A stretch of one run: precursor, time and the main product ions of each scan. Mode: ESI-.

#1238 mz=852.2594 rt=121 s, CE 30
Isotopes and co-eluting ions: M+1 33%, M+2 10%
61.9870 / 100

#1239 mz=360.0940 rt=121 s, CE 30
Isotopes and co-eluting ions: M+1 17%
61.9870 / 100

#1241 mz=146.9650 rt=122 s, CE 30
61.9870 / 100

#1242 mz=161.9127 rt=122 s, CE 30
61.9870 / 29 | 115.9196 / 100 | 161.9128 / 30

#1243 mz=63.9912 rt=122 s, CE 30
63.9913 / 100

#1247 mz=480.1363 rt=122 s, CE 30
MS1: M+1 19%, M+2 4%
61.9871 / 100

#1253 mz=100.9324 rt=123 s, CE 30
59.0124 / 3 | 73.0282 / 9 | 100.9324 / 100

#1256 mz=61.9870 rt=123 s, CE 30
61.9870 / 100

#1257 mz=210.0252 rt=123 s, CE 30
61.9871 / 100

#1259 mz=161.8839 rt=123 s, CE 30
61.9870 / 35 | 115.9196 / 100 | 161.8839 / 17

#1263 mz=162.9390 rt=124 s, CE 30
61.9870 / 100 | 116.9197 / 17

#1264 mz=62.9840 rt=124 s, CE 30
62.9841 / 100 | 62.9911 / 30

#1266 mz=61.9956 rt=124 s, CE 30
61.9870 / 100

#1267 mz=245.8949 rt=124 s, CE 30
61.9870 / 100 | 199.9013 / 41 | 245.8949 / 41

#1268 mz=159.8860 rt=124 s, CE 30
61.9870 / 100 | 113.9251 / 12 | 159.8859 / 48

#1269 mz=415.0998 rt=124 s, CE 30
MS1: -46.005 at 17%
61.9871 / 100

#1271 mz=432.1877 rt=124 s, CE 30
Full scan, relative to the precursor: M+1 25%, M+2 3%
61.9870 / 100

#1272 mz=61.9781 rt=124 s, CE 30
61.9870 / 100

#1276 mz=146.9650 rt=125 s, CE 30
61.9871 / 100

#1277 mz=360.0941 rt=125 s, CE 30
61.9871 / 100 | 217.3807 / 6

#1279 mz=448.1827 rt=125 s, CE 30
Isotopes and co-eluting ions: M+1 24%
61.9870 / 100

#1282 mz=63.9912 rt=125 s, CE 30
63.9913 / 100

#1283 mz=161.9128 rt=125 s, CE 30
61.9870 / 33 | 115.9196 / 100 | 161.9128 / 30

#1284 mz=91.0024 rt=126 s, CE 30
55.8713 / 100

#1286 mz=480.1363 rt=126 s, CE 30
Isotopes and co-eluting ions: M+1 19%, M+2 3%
61.9870 / 100

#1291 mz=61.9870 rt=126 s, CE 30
61.9870 / 100

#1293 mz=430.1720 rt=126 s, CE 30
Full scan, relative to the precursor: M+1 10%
61.9870 / 100

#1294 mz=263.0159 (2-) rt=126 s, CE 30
61.9870 / 100 | 72.9917 / 9 | 99.0075 / 10 | 103.9189 / 9
112.9867 / 9 | 117.0181 / 3 | 173.0080 / 9

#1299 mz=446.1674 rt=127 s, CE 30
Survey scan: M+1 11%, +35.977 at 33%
61.9870 / 100

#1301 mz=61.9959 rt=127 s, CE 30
61.9870 / 100

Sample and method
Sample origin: Arabidopsis thaliana
MS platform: Thermo Q Exactive HF hybrid Orbitrap
Method: HILIC amide, negative mode
Material: plant tissue
Data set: Arabidopsis Nit1 knockout metabolomics
Repository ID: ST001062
